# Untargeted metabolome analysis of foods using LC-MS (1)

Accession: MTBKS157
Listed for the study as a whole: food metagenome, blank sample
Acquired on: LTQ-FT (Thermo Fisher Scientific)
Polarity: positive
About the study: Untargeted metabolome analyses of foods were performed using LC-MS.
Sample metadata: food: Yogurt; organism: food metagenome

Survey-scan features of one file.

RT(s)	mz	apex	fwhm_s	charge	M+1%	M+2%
598	280.993	5.3e5	41	1	7	14
679	465.041	5.8e5	6	-	-	-
681	543.132	1.1e6	11	1	16	5
681	807.159	5.6e5	5	-	-	-
681	797.130	4.6e5	6	-	-	-
681	360.149	3.6e5	8	1	33	-
682	723.194	3.3e7	6	1	21	5
682	381.079	1.9e7	6	1	9	5
682	707.220	1.3e7	8	1	20	4
682	365.105	1.4e6	6	-	-	-
682	885.251	6.4e5	6	1	31	-
682	1065.315	5.1e5	6	1	37	12
684	702.267	1.7e6	10	1	23	5
684	360.150	1.2e6	7	1	10	-
684	448.167	4.0e5	7	-	-	-
689	546.204	7.4e5	25	1	22	-
691	446.187	1.3e6	10	1	14	1
692	432.172	6.4e5	15	1	14	-
694	667.228	4.3e6	27	1	22	4
695	685.238	4.1e7	30	1	26	6
699	649.220	6.5e5	30	1	25	8
700	258.110	2.8e6	18	1	7	1
700	685.219	1.6e6	23	1	28	-
700	258.108	4.5e5	18	1	10	6
702	505.177	3.3e5	32	1	21	-
707	325.113	3.7e5	28	1	11	-
712	783.216	1.7e6	19	1	21	6
712	441.100	8.8e5	19	1	11	3
714	258.110	1.0e6	7	-	-	-
717	381.079	5.9e5	80	1	11	7
722	474.193	5.3e5	12	1	15	3
738	458.186	5.9e5	14	1	16	2
740	490.176	3.6e5	15	1	17	3
746	564.212	8.3e5	19	1	18	3
748	222.097	3.8e5	12	1	8	-
779	515.207	4.6e5	11	1	18	2
797	460.202	5.8e5	12	1	15	2
807	204.123	7.7e5	7	1	7	-
807	204.122	3.5e5	7	1	16	-
808	629.252	1.8e6	7	1	21	4
808	675.331	9.8e5	6	1	28	6
810	478.251	3.4e5	7	1	24	-
811	535.293	5.7e5	9	2	58	-
860	685.238	3.8e5	159	-	-	-
1128	629.251	1.7e6	6	1	21	3
1439	338.168	5.9e5	14	2	23	-
1554	577.317	7.8e5	75	1	21	3
1654	588.298	3.8e5	20	1	23	3
1659	357.213	4.7e5	15	2	28	-
1701	934.434	4.0e5	82	-	-	-
1777	437.708	3.7e5	11	2	35	-
1779	577.317	1.0e7	14	1	21	2
1779	1153.632	3.7e5	12	1	51	18
1790	775.380	8.3e6	11	1	28	4
1793	535.292	1.7e6	9	2	48	-
1793	357.197	9.9e5	9	3	48	-
1805	777.397	6.6e5	11	1	26	6
1811	734.318	6.6e5	13	1	24	4
1821	862.378	3.8e5	12	1	34	8
1822	401.726	1.2e6	11	2	33	-
1824	802.444	1.1e6	11	1	33	7
1825	605.314	4.2e5	14	1	24	3
1828	559.751	2.0e6	9	2	46	-
1828	1118.498	3.9e5	9	1	51	14
1830	779.906	5.8e5	21	2	68	-
1830	395.540	4.0e5	28	1	5	-
1836	934.432	6.3e6	10	1	37	7
1836	467.722	1.1e6	10	2	37	-
1841	520.272	2.2e6	22	3	80	-
1841	592.805	1.7e6	40	2	56	-
1846	395.540	5.5e5	25	3	53	-
1848	647.335	6.8e5	13	1	21	3
1867	477.520	1.6e6	30	2	45	-
1867	477.770	1.6e6	32	1	1	-
1869	636.357	1.2e6	33	3	104	-
1874	514.530	1.0e6	32	1	2	-
1876	514.279	9.7e5	32	2	58	-
1880	438.226	1.6e6	11	3	61	-
1880	656.835	8.4e5	11	2	67	-
1880	685.370	4.1e5	33	3	99	-
1884	926.912	5.5e5	11	2	91	-
1886	855.350	3.9e5	11	1	28	7
1900	656.325	5.4e5	21	1	24	-
1904	592.805	1.7e7	8	2	54	-
1904	395.539	4.7e6	11	3	49	-
1904	1184.607	7.1e5	8	1	57	20
1913	443.892	7.8e5	12	3	56	-
1918	696.329	7.8e5	9	2	58	-
1928	735.359	9.2e5	10	1	3	-
1928	735.159	8.2e5	10	1	7	-
1928	735.560	7.0e5	12	1	2	-
1928	591.558	6.9e5	38	1	3	-
1928	591.307	6.2e5	39	2	78	-
1928	612.968	5.4e5	10	-	-	-
1928	612.801	4.9e5	10	3	70	-
1928	734.959	3.4e5	10	1	44	-
1928	735.760	3.3e5	14	-	-	-
1930	618.344	2.1e6	12	1	23	3
1945	340.684	7.5e5	13	2	38	-
1947	340.684	1.1e6	12	2	27	-
